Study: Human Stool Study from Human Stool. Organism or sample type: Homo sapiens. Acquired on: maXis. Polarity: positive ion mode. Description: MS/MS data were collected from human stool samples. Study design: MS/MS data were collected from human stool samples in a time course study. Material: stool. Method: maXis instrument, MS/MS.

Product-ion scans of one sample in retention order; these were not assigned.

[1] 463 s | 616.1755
* 616.1758;100
* 614.1788;9
* 559.1654;4
* 558.1645;17
* 557.1614;47
* 556.1661;2
* 555.1677;5
* 543.1501;2
* 499.1552;2
* 498.1483;6
* 327.1675;3
* 315.1649;7
* 202.0822;5
* 180.1015;2
* 148.0710;2
* 133.0843;2

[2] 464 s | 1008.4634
* 634.1871;4
* 618.1796;11
* 617.1781;51
* 616.1752;100
* 615.1822;4
* 614.1797;9

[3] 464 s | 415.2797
* 415.2742;100
* 413.2813;31
* 397.2696;26
* 381.3132;26
* 373.2269;18
* 358.2768;16
* 357.2762;44
* 346.2341;16
* 289.1593;16
* 288.1212;20
* 287.2033;22
* 275.2033;23
* 273.2197;18
* 257.2301;25
* 249.0553;16
* 229.1287;18
* 227.1730;19
* 219.1735;20
* 216.1828;16
* 187.1496;20
* 175.1472;20
* 172.1291;16
* 168.1022;19
* 161.1310;42
* 159.1165;24
* 149.0990;21
* 147.1162;24
* 145.1019;29
* 135.1169;33
* 133.0987;44
* 130.0656;18
* 121.0986;33
* 119.0874;28
* 109.1019;23
* 107.0861;26
* 95.0839;19

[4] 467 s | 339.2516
* 337.2292;14
* 332.2227;10
* 295.2391;10
* 293.1798;10
* 272.0314;10
* 258.0721;12
* 255.1078;11
* 255.0506;12
* 251.1106;11
* 245.1926;10
* 238.9149;11
* 224.0537;15
* 222.0459;16
* 217.0684;10
* 206.0459;43
* 203.0178;11
* 196.1048;10
* 195.1179;9
* 190.1247;10
* 182.1022;12
* 180.0986;100
* 173.1262;10
* 167.9252;10
* 164.1296;10
* 163.0821;12
* 162.0708;10
* 159.1103;15
* 147.8784;10
* 141.1311;12
* 139.0982;9
* 134.0668;10
* 126.0531;11
* 122.0935;10
* 120.0786;10
* 111.0820;12
* 105.0673;11

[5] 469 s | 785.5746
* 708.5828;11
* 656.1599;10
* 616.1616;19
* 603.5568;11
* 595.3287;11
* 462.3925;10
* 404.9526;10
* 375.2763;13
* 374.2699;12
* 359.2761;10
* 358.2728;38
* 357.2722;100
* 341.2672;10
* 339.2573;48
* 314.8292;11
* 303.1559;16
* 293.1800;11
* 283.1909;12
* 276.0938;13
* 275.1913;13
* 247.1610;17
* 243.1694;12
* 235.1655;14
* 221.1474;13
* 215.1667;19
* 210.1080;17
* 207.1291;13
* 180.0983;12
* 177.1078;16
* 175.1413;13
* 163.1413;15
* 155.0895;10
* 147.0766;11
* 146.0657;11
* 144.0683;16
* 136.0830;10

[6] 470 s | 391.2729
* 373.2623;7
* 356.2587;11
* 355.2547;46
* 338.2490;6
* 337.2434;31
* 327.2597;6
* 319.2350;10
* 310.2533;23
* 309.2490;100
* 245.1489;10
* 241.1885;6
* 229.1516;6
* 227.1719;11
* 215.1734;21
* 213.1587;17
* 201.1579;20
* 200.1469;5
* 199.1426;25
* 187.1434;11
* 185.1264;7
* 173.1268;6
* 171.1120;5
* 163.1440;8
* 161.1278;13
* 159.1122;15
* 157.0967;5
* 149.1288;22
* 147.1116;16
* 146.1014;8
* 145.0970;56
* 143.0799;6
* 135.1126;9
* 133.0989;6
* 117.0658;6
* 107.0822;5
* 105.0674;7

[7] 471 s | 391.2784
* 373.2663;7
* 356.2606;11
* 355.2574;49
* 337.2470;22
* 327.2613;6
* 319.2359;10
* 310.2561;21
* 309.2531;100
* 245.1495;11
* 227.1751;13
* 227.1393;7
* 215.1758;23
* 213.1598;17
* 201.1598;20
* 199.1442;27
* 187.1437;9
* 185.1273;8
* 173.1291;6
* 171.1133;7
* 163.1447;5
* 161.1287;10
* 159.1140;16
* 157.0978;6
* 149.1296;21
* 147.1138;16
* 146.1015;7
* 145.0985;65
* 143.0830;5
* 135.1142;5
* 133.0988;12
* 131.0828;7
* 121.0992;6
* 119.0837;9
* 109.0996;7
* 107.0841;9
* 105.0684;8

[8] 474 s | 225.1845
* 225.1840;100
* 203.8750;6
* 200.0755;5
* 190.9981;5
* 189.0581;5
* 186.0311;5
* 182.1905;6
* 172.8974;5
* 171.0674;5
* 165.0762;6
* 165.0099;5
* 155.1122;5
* 152.0680;5
* 150.0330;6
* 140.0755;6
* 137.0975;5
* 136.9547;5
* 136.0701;5
* 127.0751;7
* 126.0645;7
* 125.9652;5
* 125.0585;7
* 123.0792;5
* 123.0443;6
* 122.0606;6
* 121.1050;10
* 119.0879;7
* 118.0836;6
* 117.0749;5
* 109.1028;5
* 109.0675;6
* 107.0488;5
* 101.9430;5
* 99.0471;16
* 97.9706;5
* 60.0903;5

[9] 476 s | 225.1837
* 225.1849;100
* 223.1672;9
* 220.0876;6
* 210.9977;9
* 187.0057;6
* 180.0744;7
* 179.0555;7
* 167.0846;6
* 165.0542;9
* 163.1359;8
* 159.1192;8
* 159.0414;6
* 151.1111;7
* 148.0698;6
* 145.9273;7
* 145.1001;8
* 139.0749;7
* 137.1246;7
* 128.0755;9
* 122.8569;9
* 121.1051;7
* 119.0836;7
* 118.9470;9
* 118.9166;7
* 117.0714;9
* 116.9781;9
* 113.0600;8
* 111.0401;8
* 109.1007;7
* 109.0613;6
* 108.0527;6
* 107.0851;11
* 99.0435;15
* 95.0863;6
* 92.0561;9
* 62.0709;9

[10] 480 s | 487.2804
* 471.3724;7
* 428.2017;22
* 412.2842;7
* 395.2382;7
* 371.3698;8
* 346.1779;7
* 344.1848;11
* 326.1821;14
* 290.1825;8
* 289.2115;9
* 287.1295;7
* 261.1636;9
* 242.1735;7
* 241.2011;7
* 233.1251;7
* 223.1875;7
* 220.1747;7
* 214.1727;7
* 205.1542;8
* 205.1099;6
* 198.0691;6
* 189.1585;12
* 187.1507;10
* 180.0996;8
* 166.0922;7
* 165.0901;37
* 163.1142;13
* 162.1115;100
* 155.0920;10
* 147.1187;11
* 147.0813;7
* 137.1610;7
* 137.0617;7
* 135.1168;7
* 133.0956;10
* 119.0856;10

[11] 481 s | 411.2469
* 411.2432;100
* 371.2577;8
* 355.2617;11
* 355.2559;11
* 348.3195;12
* 347.2726;8
* 340.2226;9
* 329.4060;10
* 326.2066;9
* 323.2301;8
* 313.2203;10
* 295.1874;8
* 288.1223;12
* 284.0853;8
* 279.1119;11
* 273.1336;13
* 256.1037;8
* 256.0827;9
* 249.1671;8
* 237.1692;8
* 228.1016;8
* 217.1467;8
* 180.1009;13
* 165.1591;9
* 159.1168;13
* 155.0905;21
* 149.1313;17
* 147.1135;10
* 147.0809;12
* 145.0998;14
* 143.0803;13
* 130.0843;10
* 123.0410;8
* 119.0863;14
* 109.0645;14
* 95.0524;9

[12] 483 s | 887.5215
* 884.5070;9
* 845.5952;9
* 760.4192;14
* 596.4641;15
* 596.3451;30
* 595.3416;71
* 594.3311;14
* 472.2536;11
* 471.2640;15
* 470.2599;76
* 469.2433;12
* 458.2726;10
* 453.1682;11
* 439.1983;10
* 438.1907;38
* 437.1895;100
* 431.2657;21
* 430.2650;58
* 423.1625;9
* 374.2280;9
* 344.1760;18
* 305.1857;46
* 304.1734;13
* 303.1676;27
* 301.1389;10
* 293.1798;11
* 291.1636;12
* 287.1427;10
* 181.1003;16
* 180.0992;84
* 168.1009;13
* 155.0666;9
* 141.0542;13
* 139.1137;10
* 138.1728;9
* 137.0617;9

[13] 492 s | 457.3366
* 457.3383;19
* 247.1715;33
* 229.1941;21
* 219.1830;25
* 217.1661;18
* 213.1561;21
* 206.1647;18
* 205.1617;31
* 203.1839;49
* 201.1648;47
* 199.1568;25
* 189.1654;80
* 188.1555;20
* 187.1503;100
* 185.1326;21
* 177.1646;79
* 175.1492;38
* 168.1005;23
* 165.1241;20
* 165.0930;37
* 163.1474;20
* 163.1147;33
* 162.1355;23
* 159.1193;38
* 149.1327;35
* 149.0985;24
* 147.1167;32
* 145.1030;37
* 135.1164;36
* 133.1029;21
* 123.1216;18
* 121.1039;47
* 119.0869;34
* 109.1034;37
* 107.0872;29
* 105.0717;37

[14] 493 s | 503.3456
* 501.3662;30
* 501.3350;33
* 457.3313;17
* 440.3344;21
* 439.3273;23
* 412.3331;16
* 411.3335;18
* 395.3300;22
* 393.3174;21
* 393.3098;18
* 377.3288;19
* 235.1711;17
* 205.2004;15
* 204.1805;30
* 203.1816;100
* 191.1803;35
* 191.1455;20
* 189.1635;45
* 187.1471;23
* 177.1609;19
* 177.0924;16
* 175.1485;17
* 174.1348;19
* 173.1342;58
* 163.1499;22
* 161.1330;21
* 149.1351;21
* 147.1178;20
* 135.1160;35
* 135.0833;19
* 133.1022;40
* 126.0917;20
* 121.1000;17
* 119.0894;21
* 109.1016;21
* 107.0846;21

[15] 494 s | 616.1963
* 616.1928;100
* 614.1995;17
* 607.6874;5
* 565.7094;5
* 559.1934;11
* 558.1827;16
* 557.1817;43
* 555.9885;7
* 525.3767;5
* 505.2433;5
* 498.1718;5
* 431.2638;6
* 402.0746;5
* 329.1011;5
* 323.1601;5
* 320.3006;4
* 317.1529;4
* 315.0959;5
* 313.1706;5
* 293.2483;5
* 291.1699;7
* 282.7508;5
* 265.1771;6
* 262.1380;8
* 257.1305;5
* 216.9382;4
* 202.0843;5
* 180.1057;6
* 177.1198;5
* 175.0965;5
* 166.0887;8
* 156.1067;4
* 149.0869;4
* 146.1021;4
* 144.0782;7
* 133.0891;12

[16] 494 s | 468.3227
* 468.3213;22
* 449.2873;10
* 426.2058;11
* 393.2708;10
* 350.7579;11
* 333.2491;14
* 327.1927;11
* 307.1302;11
* 297.2821;12
* 294.0556;10
* 289.1493;11
* 285.2516;16
* 282.1161;11
* 279.9667;12
* 273.1341;11
* 264.1229;12
* 253.1957;10
* 253.1521;13
* 222.1365;12
* 203.1473;10
* 197.0841;11
* 191.1218;11
* 184.0784;100
* 180.1091;17
* 166.0974;11
* 151.0783;20
* 147.0816;10
* 133.1032;34
* 125.0624;11
* 125.0031;21
* 117.0589;11
* 105.1123;10
* 105.0703;13
* 104.1117;45
* 97.1057;11
* 95.8678;11

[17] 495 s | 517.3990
* 517.3957;100
* 515.4608;12
* 515.3845;20
* 499.3490;11
* 488.4066;13
* 487.3865;16
* 468.2842;9
* 466.7137;10
* 461.0957;9
* 454.3433;10
* 449.2710;15
* 433.9847;10
* 431.2576;28
* 415.2923;9
* 382.2562;10
* 355.2208;14
* 351.2581;12
* 321.1372;9
* 315.1983;14
* 276.0822;10
* 275.0526;9
* 264.1487;9
* 253.1078;9
* 243.1388;9
* 237.1048;10
* 215.0785;9
* 207.0681;9
* 205.1604;9
* 184.0776;17
* 180.1101;17
* 177.1150;14
* 175.0418;9
* 162.0331;11
* 135.1271;9
* 119.0914;9
* 109.1184;10

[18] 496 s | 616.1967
* 616.1982;100
* 614.1970;16
* 613.4272;6
* 613.3557;5
* 558.1757;15
* 557.1838;53
* 499.5268;6
* 486.3577;6
* 449.2650;6
* 409.2741;5
* 387.2988;5
* 372.1887;6
* 357.2888;12
* 333.2946;5
* 315.1751;8
* 306.1848;5
* 265.1894;6
* 254.1405;5
* 251.0868;6
* 231.1410;5
* 221.1323;5
* 196.0964;6
* 193.0563;5
* 188.1097;5
* 183.0827;5
* 180.1441;5
* 177.1210;12
* 174.0794;7
* 166.0934;6
* 156.0826;8
* 155.1078;6
* 146.0956;6
* 137.0661;5
* 133.0909;13
* 124.0818;10
* 120.0916;5

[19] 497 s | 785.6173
* 705.3066;4
* 657.3919;5
* 592.5162;5
* 504.4388;8
* 460.4047;6
* 437.1923;5
* 416.3840;8
* 359.3070;9
* 358.3581;4
* 358.2917;33
* 357.2886;100
* 355.2789;7
* 339.2749;10
* 275.2061;7
* 261.1962;8
* 257.2346;5
* 247.1747;10
* 235.1765;5
* 229.1986;6
* 221.1605;8
* 215.1875;6
* 207.1464;4
* 203.1851;7
* 201.1669;6
* 195.1429;9
* 189.1704;5
* 181.1263;6
* 180.1068;7
* 175.1535;12
* 168.1044;6
* 161.1333;6
* 155.0747;5
* 153.1039;4
* 149.1395;10
* 124.0833;8
* 109.1041;5

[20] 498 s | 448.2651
* 448.2639;34
* 403.2634;21
* 402.2601;52
* 389.2450;13
* 388.2392;23
* 342.2389;31
* 330.2583;11
* 287.0521;13
* 266.2883;12
* 231.1888;11
* 213.1653;10
* 207.1266;10
* 197.1452;10
* 192.0375;17
* 183.1168;16
* 175.1535;13
* 169.1022;12
* 168.1053;14
* 165.0919;10
* 159.1158;16
* 158.0351;12
* 157.1031;22
* 148.0509;11
* 147.1211;12
* 143.0900;17
* 141.0730;10
* 135.1203;12
* 133.1043;15
* 132.0153;100
* 131.0914;16
* 131.0199;13
* 119.0875;12
* 117.0728;16
* 109.1054;16
* 105.0727;18
* 95.0883;11

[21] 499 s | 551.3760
* 427.2913;4
* 426.2858;19
* 424.2638;3
* 305.1956;7
* 303.1815;5
* 301.1957;9
* 300.1982;3
* 260.1883;7
* 259.1881;55
* 181.1095;12
* 180.1068;100
* 138.1231;3
* 137.1183;6
* 136.1164;68
* 134.1000;3
* 126.0953;4
* 124.0777;6
* 121.0963;4

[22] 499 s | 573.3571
* 573.3625;26
* 571.3350;7
* 564.2785;12
* 448.2650;8
* 374.3229;6
* 328.1759;10
* 327.1753;24
* 325.1535;8
* 317.9357;6
* 316.1822;21
* 315.2388;10
* 315.1759;88
* 297.1964;7
* 293.1956;10
* 283.1909;15
* 282.2830;12
* 281.1707;25
* 275.1796;8
* 271.0618;7
* 221.1480;7
* 218.1608;6
* 202.0885;100
* 188.1105;8
* 177.1216;10
* 169.1123;8
* 168.1062;13
* 166.0878;6
* 162.1188;23
* 155.0734;10
* 149.0764;7
* 148.0776;23
* 146.0976;7
* 146.0634;22
* 133.0885;8
* 120.0835;12
* 107.0786;10

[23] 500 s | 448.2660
* 445.3583;30
* 411.3432;15
* 409.3621;14
* 402.2512;32
* 389.2494;20
* 388.2456;31
* 364.1444;14
* 299.1411;21
* 293.9128;13
* 203.0420;13
* 199.1492;16
* 189.1673;13
* 187.1515;23
* 186.0639;18
* 181.1056;17
* 175.1525;19
* 168.1082;19
* 161.1640;13
* 161.1405;12
* 160.0465;26
* 158.0313;12
* 155.0622;15
* 145.1129;18
* 143.0892;18
* 137.0491;20
* 135.1204;28
* 134.0079;21
* 132.0170;100
* 121.1111;19
* 116.0721;20
* 113.0487;13
* 107.0885;14
* 105.0741;37
* 105.0048;12
* 97.0133;13
* 96.0880;16

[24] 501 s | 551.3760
* 511.3687;5
* 437.2749;5
* 426.2837;10
* 415.2995;5
* 413.2836;3
* 305.1956;5
* 303.1673;4
* 301.2054;11
* 300.1934;4
* 299.1877;3
* 262.1402;4
* 260.1899;7
* 259.1865;45
* 259.1248;6
* 251.1197;4
* 181.1109;19
* 180.1071;100
* 167.0974;3
* 166.0928;4
* 137.1174;6
* 136.1169;37
* 134.1001;9
* 130.0677;3
* 126.0969;4
* 124.0805;7
* 122.0665;3
* 121.0947;4
* 102.0696;5

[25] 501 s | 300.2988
* 284.3001;5
* 283.2895;22
* 282.2883;100
* 269.0662;5
* 265.2761;18
* 264.2766;58
* 262.2589;9
* 254.2796;9
* 253.2769;12
* 252.2726;74
* 238.2573;7
* 236.2437;5
* 233.0364;5
* 228.1946;5
* 227.1778;5
* 227.1478;6
* 210.1272;5
* 207.1326;5
* 203.7762;5
* 198.2297;7
* 197.1179;5
* 171.1220;5
* 166.1736;5
* 165.1758;5
* 154.1607;5
* 152.1445;5
* 135.1209;11
* 123.1211;6
* 121.1049;5
* 117.0784;5
* 111.0826;5
* 109.1023;8
* 108.0917;5
* 105.0705;7
* 95.0877;9
* 91.0568;11

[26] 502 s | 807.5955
* 434.3077;4
* 433.3035;11
* 417.2986;6
* 416.2967;28
* 415.2931;100
* 413.2766;7
* 358.2915;3
* 357.2876;6

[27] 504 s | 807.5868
* 434.3023;3
* 433.2995;13
* 417.2935;4
* 416.2923;29
* 415.2889;100
* 413.2712;8
* 357.2849;6

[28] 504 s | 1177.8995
* 786.6091;5
* 785.6039;9
* 376.2978;4
* 375.2960;18
* 359.2899;4
* 358.2881;27
* 357.2852;100
* 339.2731;6

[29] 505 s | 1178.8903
* 786.5988;6
* 785.5951;9
* 376.2953;5
* 375.2901;14
* 359.2863;6
* 358.2832;35
* 357.2807;100
* 339.2692;7

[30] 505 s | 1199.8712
* 808.5833;6
* 807.5755;11
* 433.2932;15
* 417.2902;4
* 416.2866;27
* 415.2837;100
* 414.2680;4
* 413.2669;13
* 155.0718;4

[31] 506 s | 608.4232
* 593.8548;11
* 480.1573;13
* 468.2754;20
* 467.2628;22
* 451.2626;10
* 450.2638;13
* 449.2599;22
* 448.2526;18
* 447.2474;29
* 431.2477;40
* 429.2340;31
* 414.2449;13
* 413.2386;12
* 410.2642;15
* 401.2675;17
* 395.2411;12
* 392.7680;10
* 359.2844;11
* 358.2837;35
* 357.2823;100
* 299.1433;12
* 273.0745;10
* 262.1106;11
* 221.1447;13
* 210.1157;10
* 207.1424;16
* 194.1194;12
* 189.1613;9
* 180.0963;12
* 174.0656;9
* 168.1001;15
* 144.0772;11
* 135.1169;14
* 133.0870;16
* 119.0870;13
* 102.0693;11

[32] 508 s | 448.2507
* 448.2524;24
* 402.2437;18
* 389.2267;11
* 388.2317;32
* 355.2627;7
* 343.2360;8
* 300.1927;6
* 238.0938;7
* 218.0459;9
* 193.0361;8
* 192.0316;17
* 187.0581;6
* 185.1339;7
* 172.0389;5
* 163.0618;7
* 160.0391;11
* 159.1156;6
* 158.0285;9
* 157.0942;6
* 153.0742;6
* 151.0747;9
* 147.1147;6
* 146.0286;5
* 145.1015;13
* 143.0826;10
* 138.0366;8
* 137.0610;6
* 133.1011;6
* 133.0132;8
* 132.0107;100
* 131.0850;6
* 131.0182;6
* 129.0683;9
* 119.0827;10
* 117.0680;15
* 105.0695;9

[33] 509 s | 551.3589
* 426.2746;7
* 305.1874;6
* 301.1930;5
* 260.1827;5
* 259.1800;25
* 181.1047;13
* 180.1015;100
* 137.1152;4
* 136.1119;31

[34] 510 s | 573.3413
* 573.3381;29
* 503.9358;3
* 449.2582;4
* 448.2533;9
* 447.2224;3
* 336.1657;3
* 329.1879;4
* 328.1725;14
* 327.1662;48
* 323.1742;8
* 317.1662;5
* 316.1685;18
* 315.1678;86
* 313.1205;3
* 283.1791;5
* 282.1656;3
* 281.2086;5
* 281.1627;15
* 269.1674;4
* 204.0857;5
* 203.0860;14
* 202.1751;3
* 202.0829;100
* 177.1124;4
* 174.0830;3
* 173.0853;4
* 155.0712;5
* 148.0734;23
* 147.0576;4
* 146.0942;5
* 146.0574;14
* 136.1095;4
* 133.0842;6
* 121.0983;3
* 102.0682;8

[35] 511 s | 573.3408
* 573.3362;34
* 513.3051;8
* 482.1774;8
* 465.1420;8
* 432.1431;9
* 357.2824;13
* 352.2379;13
* 351.1792;8
* 328.1752;12
* 327.1662;71
* 323.1678;9
* 316.1743;10
* 315.1672;99
* 283.1822;15
* 281.1625;28
* 269.0479;8
* 245.1502;10
* 239.1331;9
* 232.1287;15
* 221.1561;8
* 203.0905;22
* 202.0829;100
* 192.1479;9
* 189.1071;8
* 175.0812;9
* 161.1059;8
* 155.0696;29
* 151.8742;8
* 148.0750;51
* 146.0928;21
* 146.0551;19
* 137.0592;9
* 134.0898;8
* 133.1057;9
* 133.0844;28
* 131.0938;8

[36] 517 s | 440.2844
* 438.1963;9
* 435.2881;6
* 404.0803;5
* 392.9184;5
* 360.0613;5
* 355.3094;5
* 318.1333;5
* 306.0921;6
* 301.2634;4
* 300.2597;23
* 299.2625;100
* 270.2764;5
* 269.2745;10
* 268.2674;18
* 243.2361;7
* 225.2204;5
* 207.2095;6
* 203.1846;5
* 187.9666;4
* 181.1013;5
* 168.1067;10
* 167.0863;10
* 162.1345;6
* 155.0123;21
* 153.9858;4
* 153.0942;5
* 149.1389;5
* 145.0956;6
* 137.0661;5
* 133.1032;8
* 125.0563;9
* 122.8588;5
* 117.0680;5
* 109.1009;12
* 108.0915;5
* 95.0864;7

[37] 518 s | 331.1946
* 329.2157;12
* 313.1885;8
* 286.1902;9
* 285.1878;53
* 275.1284;9
* 272.1389;9
* 271.1786;9
* 267.1780;48
* 245.1592;8
* 243.1404;36
* 242.1344;15
* 239.1771;9
* 230.1307;11
* 229.1244;23
* 225.1301;25
* 224.1636;9
* 217.1259;13
* 216.1114;28
* 215.1084;100
* 215.0701;8
* 212.1226;9
* 205.1271;12
* 203.1097;18
* 197.1355;17
* 197.1002;20
* 191.1100;14
* 189.0904;10
* 187.0851;12
* 173.0611;27
* 169.1014;11
* 169.0648;12
* 163.0757;11
* 154.0845;8
* 149.0595;10
* 143.0518;9
* 127.0559;9

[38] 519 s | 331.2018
* 286.1961;11
* 285.1939;77
* 271.1797;16
* 271.1433;10
* 270.1680;14
* 267.1841;77
* 261.1201;18
* 253.1289;11
* 245.1620;19
* 244.1481;13
* 243.1443;25
* 242.1387;14
* 233.1629;11
* 229.1270;22
* 225.1342;56
* 217.1243;15
* 216.1164;10
* 215.1121;100
* 205.1250;11
* 203.1113;27
* 199.1147;14
* 198.1024;11
* 197.1342;17
* 197.1019;32
* 191.1153;30
* 183.1239;11
* 177.0987;15
* 175.0838;18
* 173.0657;33
* 169.0650;21
* 165.0947;32
* 163.0831;11
* 161.0673;15
* 159.1217;12
* 149.0638;17
* 143.0525;11

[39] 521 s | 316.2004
* 316.2043;8
* 289.1304;9
* 273.0289;7
* 259.0977;7
* 256.0763;15
* 255.2438;8
* 234.0720;8
* 233.1484;7
* 231.1071;16
* 229.1502;7
* 217.1285;8
* 213.1140;7
* 213.0916;14
* 195.1649;11
* 194.1534;10
* 192.0435;7
* 188.9324;7
* 187.0786;10
* 186.1043;8
* 186.0609;7
* 185.0591;7
* 180.1543;9
* 175.0929;9
* 174.0072;7
* 161.1318;8
* 161.1058;7
* 157.1079;8
* 157.0643;7
* 149.1330;13
* 145.0827;9
* 144.0789;7
* 141.0717;11
* 136.0504;18
* 135.0482;100
* 131.0864;8
* 112.0797;18

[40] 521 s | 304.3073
* 304.3069;60
* 289.2149;9
* 267.1358;8
* 257.0636;7
* 253.1173;7
* 246.1546;7
* 245.1110;7
* 244.1099;7
* 223.1241;7
* 219.1013;7
* 217.1256;8
* 213.2460;18
* 213.0540;9
* 212.2424;100
* 209.1167;7
* 203.1805;6
* 203.1097;6
* 201.1230;11
* 181.1080;11
* 180.1064;9
* 174.9971;8
* 165.1347;8
* 159.1288;7
* 149.1379;7
* 145.0703;7
* 141.0717;7
* 136.1176;7
* 135.0901;6
* 133.0693;7
* 130.9658;8
* 120.0957;7
* 109.1048;10
* 107.0457;7
* 97.9924;10
* 92.0603;10
* 91.0592;33
